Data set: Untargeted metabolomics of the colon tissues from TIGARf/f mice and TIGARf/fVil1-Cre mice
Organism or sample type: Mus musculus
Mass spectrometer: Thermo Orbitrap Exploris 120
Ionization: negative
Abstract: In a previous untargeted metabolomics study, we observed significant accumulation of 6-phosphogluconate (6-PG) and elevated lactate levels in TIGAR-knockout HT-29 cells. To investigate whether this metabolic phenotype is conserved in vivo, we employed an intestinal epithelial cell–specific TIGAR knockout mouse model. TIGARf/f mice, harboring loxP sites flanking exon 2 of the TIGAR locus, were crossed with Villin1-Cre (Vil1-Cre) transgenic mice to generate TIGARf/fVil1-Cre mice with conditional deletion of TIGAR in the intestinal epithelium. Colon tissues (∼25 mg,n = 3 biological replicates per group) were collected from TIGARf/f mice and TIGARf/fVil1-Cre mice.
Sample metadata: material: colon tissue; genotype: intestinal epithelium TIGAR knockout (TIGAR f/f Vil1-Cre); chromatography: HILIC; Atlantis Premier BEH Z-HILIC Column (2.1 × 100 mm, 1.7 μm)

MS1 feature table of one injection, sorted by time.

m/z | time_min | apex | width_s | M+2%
126.9051 | 3.61 | 3.6e5 | 2 | -
90.0278 | 3.61 | 1.0e6 | 1 | -
135.0313 | 3.61 | 8.1e5 | 3 | -
142.9986 | 3.62 | 6.9e5 | 3 | -
116.9286 | 3.62 | 4.3e5 | 5 | -
114.0561 | 3.63 | 1.3e6 | 3 | -
372.0292 | 3.63 | 4.3e5 | 2 | -
287.0521 | 3.64 | 3.3e6 | 4 | 2
112.0517 | 3.64 | 1.7e6 | 8 | -
162.0772 | 3.64 | 1.7e6 | 1 | -
217.0030 | 3.64 | 5.3e5 | 10 | -
243.0622 | 3.64 | 5.4e5 | 5 | -
185.0220 | 3.64 | 4.8e5 | 3 | -
85.0043 | 3.64 | 5.9e5 | 3 | -
105.0193 | 3.64 | 3.6e5 | 1 | -
103.0037 | 3.65 | 8.8e5 | 1 | -
134.0472 | 3.66 | 8.5e5 | 3 | -
367.1048 | 3.67 | 1.7e6 | 2 | 3
187.1088 | 3.67 | 5.2e5 | 2 | -
366.1085 | 3.67 | 5.1e5 | 2 | 40
203.0230 | 3.67 | 5.0e5 | 2 | -
162.0772 | 3.67 | 2.0e6 | 3 | -
105.0193 | 3.67 | 1.6e6 | 2 | -
103.0037 | 3.67 | 1.4e6 | 2 | -
83.0251 | 3.67 | 1.0e6 | 1 | -
142.9986 | 3.67 | 8.5e5 | 2 | -
129.0194 | 3.67 | 7.2e5 | 2 | -
163.0248 | 3.67 | 6.1e5 | 2 | -
185.0220 | 3.67 | 6.0e5 | 2 | -
87.0088 | 3.67 | 4.6e5 | 4 | -
126.9050 | 3.67 | 3.8e5 | 2 | -
179.0561 | 3.68 | 1.5e6 | 7 | -
277.0737 | 3.68 | 3.8e5 | 1 | -
111.0200 | 3.68 | 1.9e6 | 2 | -
75.0088 | 3.68 | 4.6e5 | 3 | -
187.1088 | 3.68 | 2.3e6 | 1 | -
181.0718 | 3.68 | 1.8e6 | 1 | -
217.1194 | 3.68 | 1.7e6 | 2 | -
134.0472 | 3.68 | 9.2e5 | 4 | -
90.0278 | 3.68 | 8.8e5 | 1 | -
113.0244 | 3.68 | 5.3e5 | 2 | -
85.0295 | 3.68 | 5.0e5 | 5 | -
223.0823 | 3.68 | 4.7e5 | 2 | -
221.0307 | 3.68 | 3.9e5 | 1 | -
201.0255 | 3.69 | 3.3e6 | 11 | -
510.1827 | 3.69 | 1.3e6 | 1 | 4
134.0472 | 3.69 | 9.2e5 | 1 | -
320.9971 | 3.69 | 4.8e5 | 2 | -
163.0612 | 3.69 | 3.7e5 | 2 | -
157.9941 | 3.69 | 3.5e5 | 1 | -
159.9653 | 3.70 | 4.2e5 | 3 | -
132.9464 | 3.71 | 8.2e5 | 2 | -
299.0025 | 3.71 | 6.7e5 | 3 | -
338.9685 | 3.71 | 4.8e5 | 3 | -
494.9563 | 3.72 | 5.5e5 | 5 | -
728.8790 | 3.72 | 1.1e6 | 10 | -
408.9109 | 3.72 | 5.7e5 | 10 | -
187.0014 | 3.73 | 1.2e6 | 5 | -
396.9790 | 3.73 | 5.4e5 | 11 | -
428.8746 | 3.73 | 3.8e5 | 5 | -
71.8755 | 3.73 | 1.3e6 | 2 | -
382.9550 | 3.73 | 5.9e5 | 4 | -
524.8543 | 3.73 | 4.8e5 | 4 | -
426.8770 | 3.74 | 7.1e5 | 5 | -
786.7861 | 3.74 | 6.1e5 | 8 | -
982.7400 | 3.74 | 5.7e5 | 7 | -
338.9286 | 3.74 | 5.7e5 | 4 | -
330.8980 | 3.74 | 5.4e5 | 5 | -
651.8752 | 3.74 | 5.0e5 | 4 | -
134.9434 | 3.74 | 3.8e5 | 5 | -
328.9005 | 3.75 | 1.1e6 | 5 | -
480.9320 | 3.75 | 4.3e5 | 3 | -
256.9722 | 3.75 | 3.8e5 | 6 | -
356.9405 | 3.75 | 1.5e6 | 5 | -
132.9464 | 3.75 | 1.1e6 | 4 | -
1039.7852 | 3.75 | 1.0e6 | 4 | -
436.9058 | 3.75 | 4.0e5 | 5 | -
355.9457 | 3.76 | 1.9e6 | 5 | 10
112.0517 | 3.76 | 1.3e6 | 3 | -
142.9752 | 3.76 | 7.6e5 | 5 | -
622.8314 | 3.76 | 5.1e5 | 5 | -
526.8518 | 3.76 | 3.9e5 | 5 | -
748.8489 | 3.76 | 3.1e6 | 4 | 13
846.8261 | 3.76 | 2.4e6 | 4 | 20
944.8034 | 3.76 | 1.5e6 | 4 | 19
72.0975 | 3.76 | 9.3e5 | 4 | -
201.0710 | 3.76 | 9.2e5 | 4 | -
650.8715 | 3.77 | 3.0e6 | 4 | -
1040.7817 | 3.77 | 2.2e6 | 4 | 30
71.8755 | 3.77 | 2.1e6 | 3 | -
203.0866 | 3.77 | 2.0e6 | 5 | -
82.7619 | 3.77 | 1.3e6 | 4 | -
82.9840 | 3.77 | 5.9e5 | 4 | -
632.8601 | 3.77 | 4.8e5 | 4 | -
652.8708 | 3.77 | 4.3e5 | 3 | -
624.8290 | 3.77 | 4.3e5 | 4 | -
1038.7831 | 3.77 | 2.8e6 | 4 | -
454.9172 | 3.77 | 1.9e6 | 4 | -
552.8943 | 3.77 | 1.7e6 | 4 | -
139.9756 | 3.77 | 8.8e5 | 4 | -
980.7413 | 3.77 | 7.1e5 | 7 | -
688.8088 | 3.77 | 6.6e5 | 9 | 29
93.6484 | 3.77 | 6.3e5 | 4 | -
1040.2841 | 3.77 | 4.3e5 | 1 | -
882.7648 | 3.77 | 1.1e6 | 8 | -
730.8770 | 3.77 | 5.7e5 | 9 | -
335.9296 | 3.78 | 4.2e5 | 4 | -
159.9923 | 3.78 | 5.6e5 | 6 | -
924.8325 | 3.78 | 3.9e5 | 8 | -
686.8109 | 3.79 | 1.5e6 | 8 | -
604.8654 | 3.79 | 4.8e5 | 4 | -
784.7880 | 3.79 | 1.1e6 | 9 | -
158.9950 | 3.80 | 1.3e6 | 3 | -
588.8339 | 3.80 | 7.6e5 | 8 | -
632.8997 | 3.80 | 6.6e5 | 10 | -
884.7631 | 3.80 | 6.6e5 | 8 | 39
506.8881 | 3.80 | 6.4e5 | 8 | -
337.9744 | 3.80 | 3.5e5 | 7 | -
310.9344 | 3.80 | 7.0e5 | 5 | -
590.8320 | 3.81 | 4.3e5 | 8 | -
826.8560 | 3.81 | 5.9e5 | 9 | -
336.9710 | 3.82 | 3.2e6 | 8 | -
630.9019 | 3.82 | 1.4e6 | 11 | -
532.9248 | 3.82 | 1.3e6 | 11 | -
156.9875 | 3.82 | 4.6e5 | 2 | -
534.9226 | 3.82 | 4.3e5 | 11 | -
434.9476 | 3.82 | 2.2e6 | 12 | 21
112.0517 | 3.83 | 1.8e6 | 4 | -
159.9654 | 3.83 | 3.8e5 | 13 | -
238.9939 | 3.84 | 1.9e6 | 9 | -
157.9942 | 3.84 | 1.8e6 | 3 | -
162.0772 | 3.84 | 5.4e5 | 1 | -
116.0717 | 3.85 | 4.7e5 | 2 | -
102.0561 | 3.86 | 4.4e5 | 5 | -
201.0255 | 3.87 | 3.2e6 | 5 | -
162.0772 | 3.87 | 6.7e5 | 2 | -
134.0473 | 3.87 | 6.3e5 | 2 | -
128.0353 | 3.87 | 8.8e5 | 2 | -
203.0230 | 3.87 | 4.9e5 | 6 | -
142.0203 | 3.87 | 3.8e5 | 10 | -
180.0594 | 3.88 | 5.2e5 | 1 | -
116.0717 | 3.88 | 4.5e5 | 2 | -
320.9971 | 3.88 | 4.2e5 | 7 | -
162.0772 | 3.88 | 7.3e5 | 2 | -
242.0435 | 3.88 | 5.9e5 | 5 | -
125.0179 | 3.88 | 4.7e5 | 2 | -
132.0666 | 3.88 | 4.0e5 | 2 | -
157.9942 | 3.89 | 7.5e5 | 4 | -
173.0568 | 3.89 | 5.0e5 | 2 | -
83.0251 | 3.89 | 4.8e5 | 2 | -
103.0037 | 3.89 | 4.5e5 | 4 | -
112.0517 | 3.89 | 1.8e6 | 4 | -
158.9890 | 3.89 | 9.1e5 | 1 | -
143.0350 | 3.90 | 3.7e5 | 2 | -
201.0255 | 3.90 | 3.3e6 | 7 | -
128.0353 | 3.90 | 9.3e5 | 2 | -
181.0717 | 3.90 | 6.8e5 | 2 | -
129.0194 | 3.90 | 4.5e5 | 3 | -
83.0251 | 3.91 | 5.3e5 | 1 | -
116.0717 | 3.91 | 4.7e5 | 3 | -
146.0823 | 3.91 | 1.3e6 | 2 | -
217.0030 | 3.91 | 3.6e5 | 11 | -
161.0455 | 3.92 | 1.3e6 | 5 | -
124.0074 | 3.92 | 5.7e5 | 1 | -
119.0170 | 3.92 | 4.3e5 | 3 | -
128.0354 | 3.92 | 1.1e6 | 1 | -
103.0037 | 3.93 | 7.6e5 | 2 | -
129.0194 | 3.93 | 7.6e5 | 2 | -
166.0292 | 3.93 | 5.8e5 | 4 | -
119.0170 | 3.93 | 6.4e5 | 2 | -
143.0350 | 3.93 | 5.0e5 | 5 | -
146.0823 | 3.94 | 1.6e6 | 2 | -
134.0472 | 3.94 | 7.4e5 | 5 | -
115.0037 | 3.94 | 4.4e5 | 1 | -
112.0517 | 3.94 | 1.8e6 | 1 | -
83.0251 | 3.94 | 7.9e5 | 2 | -
228.0280 | 3.94 | 6.8e5 | 4 | 10
220.1191 | 3.94 | 3.8e5 | 4 | -
145.0143 | 3.95 | 3.5e6 | 2 | -
135.0299 | 3.95 | 2.4e6 | 2 | -
181.0718 | 3.95 | 1.2e6 | 3 | -
75.0088 | 3.95 | 1.1e6 | 4 | -
85.0295 | 3.95 | 3.5e5 | 4 | -
212.0540 | 3.95 | 8.6e5 | 3 | -
126.0032 | 3.95 | 6.1e5 | 1 | -
99.0088 | 3.95 | 5.6e5 | 4 | -
149.0455 | 3.95 | 5.4e5 | 3 | -
178.0721 | 3.95 | 3.5e5 | 2 | -
221.0307 | 3.96 | 6.4e5 | 5 | -
231.0025 | 3.96 | 4.0e5 | 2 | -
79.9573 | 3.96 | 1.4e6 | 1 | -
125.0107 | 3.96 | 7.8e5 | 1 | -
299.0651 | 3.96 | 6.7e5 | 2 | 7
203.0231 | 3.96 | 4.9e5 | 5 | -
131.0826 | 3.96 | 4.2e5 | 2 | -
283.0912 | 3.96 | 4.1e5 | 1 | -
215.0286 | 3.96 | 3.9e5 | 1 | -
293.0216 | 3.96 | 2.5e6 | 1 | 7
103.0037 | 3.96 | 1.2e6 | 2 | -
277.0476 | 3.96 | 1.1e6 | 1 | -
224.9589 | 3.96 | 7.7e5 | 2 | -
221.9844 | 3.96 | 6.4e5 | 2 | -
342.0260 | 3.96 | 4.6e5 | 2 | -
336.0639 | 3.96 | 3.9e5 | 1 | -
298.0005 | 3.96 | 3.8e5 | 1 | -
71.0139 | 3.97 | 2.5e6 | 1 | -
87.0087 | 3.97 | 1.0e6 | 2 | -
126.0116 | 3.97 | 7.3e5 | 1 | -
146.0176 | 3.97 | 7.3e5 | 1 | -
115.0037 | 3.97 | 3.1e6 | 1 | -
162.0772 | 3.97 | 1.0e6 | 7 | -
208.9850 | 3.97 | 6.8e5 | 2 | -
134.0472 | 3.97 | 6.8e5 | 9 | -
507.1499 | 3.97 | 4.8e5 | 1 | -
206.0105 | 3.97 | 4.0e5 | 2 | -
161.0456 | 3.98 | 9.5e5 | 5 | -
612.9189 | 3.98 | 5.8e5 | 1 | -
596.9448 | 3.98 | 3.7e5 | 1 | -
300.0395 | 3.98 | 8.8e5 | 3 | -
163.0248 | 3.99 | 1.4e6 | 8 | -
449.9481 | 3.99 | 4.6e5 | 3 | -
105.0194 | 3.99 | 3.9e5 | 10 | -
147.0186 | 3.99 | 3.5e5 | 2 | -
103.0037 | 3.99 | 2.3e6 | 3 | -
574.9631 | 3.99 | 7.5e5 | 3 | 33
73.0295 | 3.99 | 6.1e5 | 6 | -
558.9892 | 3.99 | 3.8e5 | 2 | -
396.0056 | 4.00 | 3.5e5 | 6 | -
292.0358 | 4.01 | 2.7e6 | 3 | -
244.9395 | 4.01 | 8.4e5 | 6 | -
787.0363 | 4.01 | 8.1e5 | 6 | -
126.0116 | 4.01 | 2.7e6 | 1 | -
112.0516 | 4.01 | 2.1e6 | 1 | -
537.0072 | 4.01 | 2.1e6 | 6 | -
191.0197 | 4.01 | 1.9e6 | 2 | -
168.0181 | 4.01 | 3.9e5 | 3 | -
912.0510 | 4.01 | 3.7e5 | 6 | -
101.0244 | 4.02 | 1.8e6 | 7 | -
133.0142 | 4.02 | 7.2e5 | 7 | -
539.0032 | 4.02 | 5.5e5 | 5 | -
191.0197 | 4.03 | 3.0e6 | 4 | -
411.9922 | 4.03 | 1.6e6 | 6 | -
119.0350 | 4.03 | 6.4e5 | 4 | -
793.0913 | 4.03 | 4.4e5 | 5 | -
106.9809 | 4.04 | 9.7e5 | 6 | -
111.0088 | 4.04 | 5.8e5 | 5 | -
380.0910 | 4.05 | 1.5e6 | 3 | -
632.1163 | 4.05 | 6.5e5 | 3 | -
126.0043 | 4.05 | 4.3e5 | 3 | -
125.0045 | 4.05 | 2.6e6 | 2 | -
874.0951 | 4.05 | 2.1e6 | 2 | 30
755.1354 | 4.05 | 1.9e6 | 3 | -
226.9289 | 4.05 | 6.6e5 | 6 | -
662.0218 | 4.05 | 5.8e5 | 6 | -
203.0741 | 4.05 | 3.6e5 | 4 | -
749.0804 | 4.05 | 3.7e6 | 3 | 25
624.0659 | 4.05 | 3.5e6 | 3 | 20
505.1060 | 4.05 | 3.2e6 | 4 | 20
880.1499 | 4.05 | 1.5e6 | 3 | 32
81.9531 | 4.05 | 9.3e5 | 5 | -
299.0216 | 4.05 | 8.0e5 | 2 | -
999.1092 | 4.05 | 6.4e5 | 2 | -
521.0331 | 4.05 | 6.3e5 | 5 | -
250.0215 | 4.05 | 5.6e5 | 2 | -
1005.1641 | 4.05 | 4.9e5 | 3 | -
396.0181 | 4.05 | 4.9e5 | 4 | -
761.1896 | 4.05 | 4.0e5 | 2 | -
630.1207 | 4.06 | 3.4e6 | 3 | -
203.0866 | 4.06 | 2.6e6 | 5 | -
201.0710 | 4.06 | 1.2e6 | 5 | -
886.2049 | 4.06 | 8.6e5 | 3 | -
636.1755 | 4.06 | 8.0e5 | 3 | -
80.9652 | 4.06 | 7.2e5 | 4 | -
268.0939 | 4.06 | 4.5e5 | 2 | -
511.1607 | 4.06 | 3.9e5 | 4 | -
99.0088 | 4.06 | 8.5e5 | 9 | -
270.0289 | 4.06 | 6.6e5 | 4 | -
94.9808 | 4.06 | 3.7e5 | 3 | -
319.0478 | 4.07 | 6.2e5 | 2 | -
83.0138 | 4.07 | 4.4e5 | 3 | -
87.0088 | 4.07 | 1.5e6 | 7 | -
135.0299 | 4.08 | 3.2e6 | 1 | -
147.0299 | 4.08 | 2.4e6 | 2 | -
130.0622 | 4.08 | 2.4e6 | 5 | -
293.0328 | 4.08 | 1.2e6 | 6 | -
141.0168 | 4.08 | 6.6e5 | 1 | -
72.9931 | 4.08 | 5.7e5 | 4 | -
75.0088 | 4.09 | 2.9e6 | 2 | -
119.9761 | 4.09 | 2.1e6 | 2 | -
277.0588 | 4.09 | 1.1e6 | 6 | -
167.0447 | 4.09 | 9.8e5 | 2 | -
332.0447 | 4.09 | 6.5e5 | 3 | -
339.0734 | 4.09 | 6.2e5 | 1 | -
292.0846 | 4.09 | 4.5e5 | 1 | -
211.0394 | 4.09 | 4.5e5 | 3 | -
166.0438 | 4.09 | 2.8e6 | 3 | -
128.0354 | 4.09 | 1.7e6 | 6 | -
129.0194 | 4.09 | 1.5e6 | 11 | -
211.0013 | 4.09 | 1.2e6 | 1 | -
309.0636 | 4.09 | 4.8e5 | 1 | -
299.0876 | 4.09 | 4.5e5 | 2 | -
574.9633 | 4.09 | 3.5e5 | 2 | -
201.0255 | 4.10 | 2.0e6 | 2 | -
436.1126 | 4.10 | 8.4e5 | 2 | -
364.0913 | 4.10 | 7.5e5 | 2 | -
508.1287 | 4.10 | 5.9e5 | 1 | -
596.9454 | 4.10 | 3.7e5 | 1 | -
119.9761 | 4.10 | 2.4e6 | 2 | -
245.0125 | 4.10 | 2.2e6 | 4 | -
72.0091 | 4.10 | 1.8e6 | 3 | -
141.0169 | 4.10 | 1.7e6 | 1 | -
162.0772 | 4.10 | 1.5e6 | 3 | 14
245.0950 | 4.10 | 4.2e5 | 2 | -
208.9850 | 4.10 | 1.4e6 | 2 | -
156.9909 | 4.10 | 6.1e5 | 4 | -
312.0372 | 4.10 | 5.9e5 | 2 | -
117.0194 | 4.10 | 5.1e5 | 4 | -
224.9589 | 4.10 | 3.6e5 | 2 | -
507.1501 | 4.11 | 4.2e5 | 2 | -
287.0763 | 4.11 | 4.1e5 | 2 | -
211.0013 | 4.11 | 1.8e6 | 3 | -
282.0265 | 4.11 | 1.3e6 | 2 | -
142.9986 | 4.11 | 1.2e6 | 2 | -
378.1037 | 4.11 | 1.2e6 | 2 | -
173.0091 | 4.11 | 7.9e5 | 2 | -
83.0251 | 4.11 | 7.2e5 | 2 | -
298.0005 | 4.11 | 5.4e5 | 2 | -
383.1138 | 4.12 | 1.4e6 | 2 | -
307.0671 | 4.12 | 9.2e5 | 3 | -
220.0075 | 4.12 | 8.3e5 | 2 | -
430.1563 | 4.12 | 7.0e5 | 2 | -
250.0180 | 4.12 | 4.1e5 | 2 | -
293.0491 | 4.12 | 3.7e5 | 2 | -
281.0215 | 4.12 | 1.7e6 | 2 | -
306.0808 | 4.12 | 1.1e6 | 2 | -
239.0773 | 4.12 | 1.1e6 | 1 | -
134.0472 | 4.12 | 8.4e5 | 3 | -
114.0561 | 4.12 | 7.9e5 | 7 | -
116.0717 | 4.12 | 7.3e5 | 5 | -
501.1936 | 4.12 | 7.2e5 | 1 | -
149.0455 | 4.12 | 6.1e5 | 2 | -
358.1350 | 4.12 | 3.8e5 | 1 | -
215.0650 | 4.13 | 9.6e5 | 1 | -
159.0023 | 4.13 | 5.5e5 | 2 | -
219.0025 | 4.13 | 5.1e5 | 2 | -
292.0441 | 4.13 | 4.2e5 | 2 | -
85.0043 | 4.13 | 4.1e5 | 3 | -
260.0883 | 4.13 | 3.9e5 | 1 | -
320.0963 | 4.13 | 3.6e5 | 2 | -
303.1175 | 4.13 | 3.6e5 | 1 | -
271.1024 | 4.13 | 3.2e6 | 1 | -
230.0646 | 4.13 | 1.5e6 | 1 | -
170.0434 | 4.13 | 1.0e6 | 1 | -
119.0170 | 4.13 | 4.5e5 | 2 | -
221.0307 | 4.13 | 4.3e5 | 1 | -
201.0255 | 4.14 | 3.2e6 | 12 | -
143.9913 | 4.14 | 8.4e5 | 1 | -
505.1001 | 4.14 | 6.9e5 | 1 | -
462.0369 | 4.14 | 5.9e5 | 1 | -
423.0968 | 4.14 | 5.6e5 | 1 | -
626.0431 | 4.14 | 7.3e5 | 1 | -
544.0402 | 4.14 | 5.1e5 | 1 | -
708.0462 | 4.14 | 5.0e5 | 1 | -
282.0571 | 4.15 | 2.9e6 | 1 | -
170.0435 | 4.15 | 2.8e6 | 4 | -
692.0723 | 4.15 | 2.6e6 | 2 | -
206.0104 | 4.15 | 2.6e6 | 2 | -
402.9997 | 4.15 | 1.6e6 | 3 | -
774.0753 | 4.15 | 1.5e6 | 2 | -
452.0194 | 4.15 | 1.3e6 | 2 | -
79.4490 | 4.15 | 1.3e6 | 1 | -
370.0161 | 4.15 | 1.1e6 | 3 | -
212.0653 | 4.15 | 9.8e5 | 3 | -
616.0253 | 4.15 | 9.4e5 | 4 | -
288.0135 | 4.15 | 5.7e5 | 2 | -
540.0777 | 4.15 | 5.6e5 | 2 | -
622.0805 | 4.15 | 5.0e5 | 2 | -
651.0074 | 4.15 | 4.6e5 | 2 | -
181.0718 | 4.15 | 3.7e5 | 2 | -
731.0123 | 4.15 | 3.6e6 | 12 | -
485.0030 | 4.15 | 2.2e6 | 12 | -
217.0330 | 4.15 | 1.2e6 | 3 | -
534.0227 | 4.15 | 9.0e5 | 2 | -
662.0618 | 4.15 | 9.0e5 | 3 | -
856.0783 | 4.15 | 8.1e5 | 2 | -
780.0312 | 4.15 | 7.8e5 | 3 | -
362.9812 | 4.15 | 7.8e5 | 5 | -
252.0466 | 4.15 | 7.1e5 | 4 | -
744.0650 | 4.15 | 6.9e5 | 4 | -
458.0741 | 4.15 | 5.7e5 | 2 | -
733.0137 | 4.15 | 3.8e5 | 3 | -
813.0153 | 4.15 | 2.7e6 | 6 | -
334.0497 | 4.15 | 1.2e6 | 4 | -
416.0523 | 4.15 | 1.1e6 | 4 | -
698.0281 | 4.15 | 1.0e6 | 4 | -
498.0554 | 4.15 | 9.9e5 | 4 | -
932.0267 | 4.15 | 9.0e5 | 5 | -
280.9786 | 4.15 | 8.1e5 | 5 | -
499.0396 | 4.15 | 6.0e5 | 3 | -
690.9937 | 4.15 | 5.0e5 | 5 | -
